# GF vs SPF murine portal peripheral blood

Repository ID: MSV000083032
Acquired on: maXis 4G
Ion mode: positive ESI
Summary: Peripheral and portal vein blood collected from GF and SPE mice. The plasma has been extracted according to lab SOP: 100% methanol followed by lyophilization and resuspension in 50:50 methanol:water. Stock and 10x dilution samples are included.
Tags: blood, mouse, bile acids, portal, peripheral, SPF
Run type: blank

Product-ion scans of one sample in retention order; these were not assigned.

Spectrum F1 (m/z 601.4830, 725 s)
strong (>30%): 601.4794
medium (5-30%): 144.0756 164.9831 197.0084 213.0104 232.0791 233.0128 256.2016 263.1660 320.1899

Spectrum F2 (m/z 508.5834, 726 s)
strong (>30%): 508.5800
medium (5-30%): 102.0462 163.1148 215.0190 253.2637 254.2500 262.9829 263.1332 281.0400 393.3001

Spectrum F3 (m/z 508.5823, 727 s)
strong (>30%): 508.5837
medium (5-30%): 183.1464 211.2361 230.9266 249.1875 254.2456 265.1100 282.2852 325.1663 377.2267

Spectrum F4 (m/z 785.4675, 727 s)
strong (>30%): 785.4636
medium (5-30%): 136.1207 191.1150 245.1180 393.3024 507.2302 606.8385 643.3887 750.2073 782.5508

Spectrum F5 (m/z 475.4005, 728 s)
strong (>30%): 121.0156 137.0078 153.0033 170.9681 175.1516 307.1023 340.1595 365.1581 473.2322 475.3954

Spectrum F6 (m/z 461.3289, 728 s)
strong (>30%): 225.0444 226.0400 227.0217 461.3307
medium (5-30%): 190.1381 207.0349 348.1787 403.0351 447.3089 459.2864

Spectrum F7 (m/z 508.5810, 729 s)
strong (>30%): 508.5792
medium (5-30%): 97.1060 179.0665 254.2484 255.2489 256.2649 271.0825 281.2941 282.2796 284.3346

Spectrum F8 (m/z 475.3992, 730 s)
strong (>30%): 113.0689 123.0417 171.0175 172.0160 214.0035 433.2958 440.9683 459.4331 473.3432 475.4045

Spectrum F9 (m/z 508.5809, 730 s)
strong (>30%): 282.2779 508.5813
medium (5-30%): 192.0821 206.8944 253.2624 254.2503 255.2497 266.1674 283.2776 329.0221

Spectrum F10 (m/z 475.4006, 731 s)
strong (>30%): 121.0130 137.0081 153.0045 156.1792 172.0170 172.9969 217.0022 285.1249 472.7573 473.3535

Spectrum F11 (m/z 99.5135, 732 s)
strong (>30%): 88.0048 97.0110
medium (5-30%): 78.9997 80.9408 84.0006 86.9697 89.0030 97.0310 98.0087
weak (<5%): 80.9904

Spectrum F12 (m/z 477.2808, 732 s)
strong (>30%): 477.2820
medium (5-30%): 121.0171 123.0436 137.0079 171.0169 195.0696 268.1233 363.1721 384.2406 475.3967
